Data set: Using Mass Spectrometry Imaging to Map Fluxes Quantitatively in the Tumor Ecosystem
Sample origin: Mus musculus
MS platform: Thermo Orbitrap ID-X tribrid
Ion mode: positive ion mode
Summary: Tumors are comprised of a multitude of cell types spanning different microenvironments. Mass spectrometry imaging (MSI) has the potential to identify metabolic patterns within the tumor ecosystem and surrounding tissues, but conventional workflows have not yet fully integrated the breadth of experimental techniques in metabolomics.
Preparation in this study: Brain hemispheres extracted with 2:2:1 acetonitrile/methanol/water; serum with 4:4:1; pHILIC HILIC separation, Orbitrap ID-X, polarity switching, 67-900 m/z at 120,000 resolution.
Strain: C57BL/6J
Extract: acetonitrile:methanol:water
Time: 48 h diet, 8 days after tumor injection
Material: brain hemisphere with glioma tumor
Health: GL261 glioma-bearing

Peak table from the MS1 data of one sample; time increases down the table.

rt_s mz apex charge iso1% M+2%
267 810.681 5.8e3 - - -
267 70.065 3.8e3 - - -
267 132.138 3.1e3 - - -
269 104.052 6.2e4 - - -
269 127.073 6.1e4 - - -
269 112.050 5.0e4 - - -
269 102.055 4.8e4 - - -
269 80.049 3.8e4 - - -
269 213.123 2.2e4 - - -
269 665.583 1.8e4 - - -
269 222.097 1.7e4 - - -
269 151.057 1.7e4 - - -
269 88.112 1.5e4 - - -
269 227.114 1.1e4 - - -
269 90.091 1.1e4 - - -
269 228.036 1.0e4 - - -
269 83.060 8.8e3 - - -
269 776.559 8.4e3 - - -
269 89.060 8.4e3 - - -
269 226.180 7.9e3 - - -
269 107.060 7.5e3 - - -
269 281.113 7.4e3 - - -
269 131.118 7.0e3 - - -
269 252.109 6.8e3 - - -
269 431.250 6.4e3 - - -
269 435.208 6.3e3 - - -
269 206.154 6.1e3 - - -
269 213.054 5.9e3 - - -
269 199.180 5.7e3 - - -
269 176.971 5.5e3 - - -
269 80.037 5.4e3 - - -
269 730.574 4.5e3 - - -
269 97.065 4.1e3 - - -
269 391.961 3.8e3 - - -
269 403.233 3.8e3 - - -
269 203.183 3.7e3 - - -
269 769.557 3.5e3 - - -
269 601.335 3.5e3 - - -
269 124.076 3.3e3 - - -
269 728.559 3.0e3 - - -
270 102.128 6.5e4 - - -
270 224.113 4.6e4 1 9 -
270 204.087 3.5e4 - - -
270 166.086 3.1e4 1 11 -
270 144.980 2.7e4 - - -
270 151.060 1.5e4 - - -
270 87.026 1.5e4 - - -
270 145.133 1.1e4 - - -
270 158.154 9.1e3 - - -
270 132.077 7.9e3 - - -
270 123.080 7.5e3 - - -
270 783.572 7.3e3 - - -
270 177.087 6.1e3 - - -
270 168.065 5.5e3 - - -
270 243.134 5.1e3 - - -
270 110.060 4.9e3 - - -
270 215.139 4.8e3 - - -
270 270.144 4.2e3 - - -
270 126.022 4.2e3 - - -
270 371.148 3.9e3 - - -
272 114.091 1.6e4 - - -
272 115.050 1.6e4 - - -
272 246.095 7.8e3 - - -
272 90.055 7.3e3 - - -
272 91.054 4.8e3 - - -
272 198.123 4.1e3 - - -
272 112.087 3.7e3 - - -
272 124.059 3.0e3 - - -
272 113.059 2.6e3 - - -
274 203.103 2.8e4 - - -
274 254.080 2.3e4 - - -
274 186.076 1.6e4 - - -
274 95.024 1.2e4 - - -
274 188.128 1.0e4 - - -
274 129.102 8.5e3 - - -
274 96.044 8.1e3 - - -
274 145.985 7.2e3 - - -
274 94.039 5.1e3 - - -
274 160.108 4.6e3 - - -
274 616.176 4.4e3 - - -
274 787.604 4.3e3 - - -
274 181.064 4.2e3 - - -
274 176.091 3.6e3 - - -
274 183.101 3.5e3 - - -
274 275.124 3.2e3 - - -
274 77.026 2.7e3 - - -
274 255.101 2.5e3 - - -
276 159.091 1.7e4 - - -
276 133.061 1.4e4 - - -
276 121.086 1.2e4 - - -
276 218.113 1.1e4 - - -
276 95.060 1.0e4 - - -
276 93.045 7.9e3 - - -
276 237.054 6.8e3 - - -
276 90.021 6.4e3 - - -
276 448.026 4.3e3 - - -
276 124.039 3.1e3 - - -
276 133.059 3.0e3 - - -
276 134.081 3.0e3 - - -
278 455.181 3.5e4 1 17 -
278 81.044 2.5e4 - - -
278 130.159 2.3e4 - - -
278 132.081 2.2e4 - - -
278 189.071 1.7e4 - - -
278 129.102 1.3e4 - - -
278 90.055 1.1e4 - - -
278 512.174 9.1e3 - - -
278 160.076 8.5e3 - - -
278 194.102 6.8e3 - - -
278 143.073 6.3e3 - - -
278 222.149 6.1e3 - - -
278 837.547 5.4e3 - - -
278 82.048 5.3e3 - - -
278 748.527 4.4e3 - - -
278 423.183 3.9e3 - - -
278 154.086 3.4e3 - - -
278 477.162 3.3e3 - - -
278 182.048 3.2e3 - - -
278 136.112 2.9e3 - - -
280 95.024 4.0e4 - - -
280 113.048 2.5e4 - - -
280 146.058 2.0e4 - - -
280 123.964 1.9e4 - - -
280 430.157 1.8e4 - - -
280 91.054 1.2e4 - - -
280 245.090 1.1e4 - - -
280 103.075 9.4e3 - - -
280 226.180 9.1e3 - - -
280 230.113 8.2e3 - - -
280 130.065 8.1e3 - - -
280 142.065 8.0e3 - - -
280 115.054 7.7e3 - - -
280 126.055 7.6e3 - - -
280 89.060 7.5e3 - - -
280 88.076 7.4e3 - - -
280 275.160 6.3e3 - - -
280 348.067 6.1e3 - - -
280 108.068 5.8e3 - - -
280 151.096 5.1e3 - - -
280 135.066 5.0e3 - - -
280 416.185 3.9e3 - - -
280 127.087 3.8e3 - - -
280 232.129 3.7e3 - - -
280 313.175 3.6e3 - - -
280 235.080 3.6e3 - - -
280 74.060 3.5e3 - - -
280 228.196 3.4e3 - - -
280 108.056 3.3e3 - - -
280 105.070 3.2e3 - - -
280 290.269 3.1e3 - - -
280 746.569 3.0e3 - - -
280 156.102 2.7e3 - - -
282 144.081 7.2e4 1 10 -
282 104.070 4.9e4 - - -
282 159.092 3.6e4 - - -
282 170.060 3.3e4 1 11 -
282 132.081 2.8e4 - - -
282 118.064 2.5e4 - - -
282 94.040 1.6e4 - - -
282 88.112 1.6e4 - - -
282 114.091 1.6e4 - - -
282 153.041 1.5e4 - - -
282 188.066 1.5e4 - - -
282 90.091 1.3e4 - - -
282 144.079 9.2e3 - - -
282 134.081 8.8e3 - - -
282 117.057 8.2e3 - - -
282 204.134 7.5e3 - - -
282 205.091 7.2e3 - - -
282 282.049 7.2e3 - - -
282 87.044 5.9e3 - - -
282 213.092 5.6e3 - - -
282 176.092 5.5e3 - - -
282 189.068 5.4e3 - - -
282 169.086 4.8e3 - - -
282 198.123 4.8e3 - - -
282 170.058 4.4e3 - - -
282 448.183 4.2e3 - - -
282 332.185 4.1e3 - - -
282 427.378 3.7e3 - - -
282 128.071 3.6e3 - - -
282 112.039 2.5e3 - - -
284 205.118 1.6e4 - - -
284 132.056 1.2e4 - - -
284 86.060 1.1e4 - - -
284 310.176 1.1e4 - - -
284 95.060 1.1e4 - - -
284 158.154 8.4e3 - - -
284 194.117 5.5e3 - - -
284 285.083 5.4e3 - - -
284 220.118 4.9e3 - - -
284 215.102 4.9e3 - - -
284 316.223 4.5e3 - - -
284 110.060 4.4e3 - - -
284 126.091 4.1e3 - - -
284 426.187 3.7e3 - - -
284 470.937 3.7e3 - - -
284 258.144 3.4e3 - - -
284 400.244 3.3e3 - - -
284 134.071 2.9e3 - - -
284 158.081 2.4e3 - - -
286 152.057 7.6e4 - - -
286 166.071 7.4e4 1 10 -
286 378.133 3.0e4 - - -
286 93.040 2.6e4 - - -
286 262.128 1.5e4 - - -
286 103.956 1.0e4 - - -
286 123.080 9.4e3 - - -
286 290.160 8.7e3 - - -
286 83.060 8.1e3 - - -
286 469.938 6.1e3 - - -
286 250.051 5.0e3 - - -
286 240.142 4.8e3 - - -
286 181.008 4.5e3 - - -
286 162.008 4.4e3 - - -
286 322.186 4.0e3 - - -
286 115.087 3.9e3 - - -
286 212.897 2.9e3 - - -
286 180.102 2.5e3 - - -
286 172.097 2.5e3 - - -
286 147.080 2.3e3 - - -
288 457.112 4.4e4 1 17 -
288 104.037 3.6e4 - - -
288 138.091 2.5e4 - - -
288 244.079 2.4e4 - - -
288 123.964 2.4e4 - - -
288 72.080 1.8e4 - - -
288 178.107 1.0e4 - - -
288 365.128 9.5e3 - - -
288 88.076 8.0e3 - - -
288 274.128 6.6e3 - - -
288 199.180 6.1e3 - - -
288 176.971 6.0e3 - - -
288 125.107 5.7e3 - - -
288 213.073 5.6e3 - - -
288 125.071 5.5e3 - - -
288 474.893 4.5e3 - - -
288 360.155 4.4e3 - - -
288 148.096 4.2e3 - - -
288 451.927 4.2e3 - - -
288 547.915 4.1e3 - - -
288 365.207 4.1e3 - - -
288 149.023 4.0e3 - - -
288 793.557 3.8e3 - - -
288 152.107 3.4e3 - - -
288 416.028 3.4e3 - - -
288 340.977 3.2e3 - - -
288 164.092 2.9e3 - - -
290 130.085 4.1e4 - - -
290 80.049 3.5e4 - - -
290 166.070 3.5e4 1 22 -
290 148.097 2.9e4 - - -
290 257.074 2.3e4 - - -
290 366.133 1.9e4 - - -
290 121.086 1.1e4 - - -
290 132.056 1.0e4 - - -
290 243.109 9.5e3 - - -
290 196.096 8.3e3 - - -
290 189.087 7.8e3 - - -
290 206.102 6.6e3 - - -
290 388.128 5.5e3 - - -
290 100.112 5.1e3 - - -
290 105.954 4.8e3 - - -
290 142.086 4.6e3 - - -
290 144.102 4.3e3 - - -
290 786.600 4.3e3 - - -
290 190.067 3.8e3 - - -
290 200.128 3.7e3 - - -
290 130.966 3.7e3 - - -
290 234.998 3.6e3 - - -
290 149.060 3.1e3 - - -
290 77.013 3.0e3 - - -
290 75.055 2.8e3 - - -
290 192.065 2.5e3 - - -
290 129.066 2.4e3 - - -
291 204.087 2.3e4 - - -
291 217.155 1.4e4 - - -
291 114.091 1.4e4 - - -
291 163.071 1.0e4 - - -
291 352.171 1.0e4 - - -
291 123.100 6.8e3 - - -
291 170.117 5.2e3 - - -
291 74.024 4.1e3 - - -
293 84.081 7.0e4 - - -
293 130.085 6.3e4 - - -
293 84.080 1.2e4 - - -
293 276.066 6.5e3 - - -
293 111.055 5.9e3 - - -
293 199.180 5.9e3 - - -
293 80.045 5.8e3 - - -
293 261.181 5.8e3 - - -
293 195.088 5.1e3 - - -
293 99.055 4.6e3 - - -
293 192.123 4.5e3 - - -
293 534.860 4.3e3 - - -
293 321.166 2.7e3 - - -
293 154.061 2.3e3 - - -
295 367.144 2.6e4 1 16 -
295 203.136 1.2e4 - - -
295 246.079 8.4e3 - - -
295 100.112 7.5e3 - - -
295 356.218 5.2e3 - - -
295 82.048 5.2e3 - - -
295 119.083 5.1e3 - - -
295 196.063 5.0e3 - - -
295 551.980 4.8e3 - - -
295 279.101 4.1e3 - - -
295 196.080 3.9e3 - - -
295 235.092 3.8e3 - - -
295 329.174 2.6e3 - - -
297 386.113 2.2e4 - - -
297 160.095 1.9e4 - - -
297 89.060 6.6e3 - - -
297 394.207 4.1e3 - - -
299 240.109 2.9e4 - - -
299 194.082 6.0e3 - - -
299 255.101 5.2e3 - - -
299 216.122 4.4e3 - - -
299 234.073 4.0e3 - - -
301 163.054 1.8e4 - - -
301 215.139 8.4e3 - - -
301 113.060 2.7e3 - - -
303 231.134 1.8e4 - - -
303 198.086 1.4e4 - - -
303 141.999 1.3e4 - - -
303 121.086 1.2e4 - - -
303 359.102 1.1e4 - - -
303 808.146 8.5e3 - - -
303 108.068 5.5e3 - - -
303 829.695 3.8e3 - - -
303 233.149 3.1e3 - - -
303 233.059 3.1e3 - - -
305 71.069 4.6e4 - - -
305 219.019 3.2e4 - - -
305 117.068 2.9e4 - - -
305 88.112 2.5e4 - - -
305 117.072 1.4e4 - - -
305 194.048 1.4e4 - - -
305 106.053 9.8e3 - - -
305 132.102 8.6e3 - - -
305 270.120 8.3e3 - - -
305 93.045 8.2e3 - - -
305 86.060 7.9e3 - - -
305 123.100 7.4e3 - - -
305 131.081 7.3e3 - - -
305 158.154 7.3e3 - - -
305 74.096 7.0e3 - - -
305 86.096 6.6e3 - - -
305 252.144 5.8e3 - - -
305 113.071 4.9e3 - - -
305 151.096 4.8e3 - - -
305 151.087 3.6e3 - - -
305 378.905 3.4e3 - - -
305 769.556 3.2e3 - - -
307 114.066 5.8e4 - - -
307 362.121 5.3e4 1 10 -
307 173.021 3.8e4 - - -
307 327.158 2.6e4 - - -
307 190.143 2.4e4 - - -
307 116.077 2.3e4 - - -
307 393.831 1.5e4 - - -
307 291.022 1.4e4 - - -
307 221.017 1.3e4 - - -
307 145.134 1.2e4 - - -
307 103.956 1.2e4 - - -
307 588.110 1.2e4 - - -
307 114.091 1.1e4 - - -
307 325.035 1.1e4 - - -
307 83.060 9.2e3 - - -
307 234.108 8.8e3 - - -
307 195.123 7.4e3 - - -
307 152.070 7.2e3 - - -
307 132.065 6.2e3 - - -
307 242.066 6.0e3 - - -
307 275.160 5.9e3 - - -
307 105.954 5.8e3 - - -
307 80.024 5.5e3 - - -
307 116.060 5.1e3 - - -
307 240.142 4.8e3 - - -
307 116.081 4.6e3 - - -
307 99.055 4.2e3 - - -
307 480.127 4.0e3 - - -
307 124.087 3.8e3 - - -
307 80.037 2.9e3 - - -
309 100.076 1.8e4 - - -
309 132.056 1.2e4 - - -
309 399.162 1.1e4 - - -
309 80.045 6.7e3 - - -
309 347.017 5.9e3 - - -
309 307.096 5.7e3 - - -
309 116.037 5.3e3 - - -
309 354.202 5.1e3 - - -
309 267.137 4.3e3 - - -
311 153.040 2.5e4 - - -
311 145.985 1.1e4 - - -
311 134.081 7.9e3 - - -
311 152.070 7.6e3 - - -
311 89.060 7.1e3 - - -
311 111.055 4.8e3 - - -
311 269.107 4.6e3 - - -
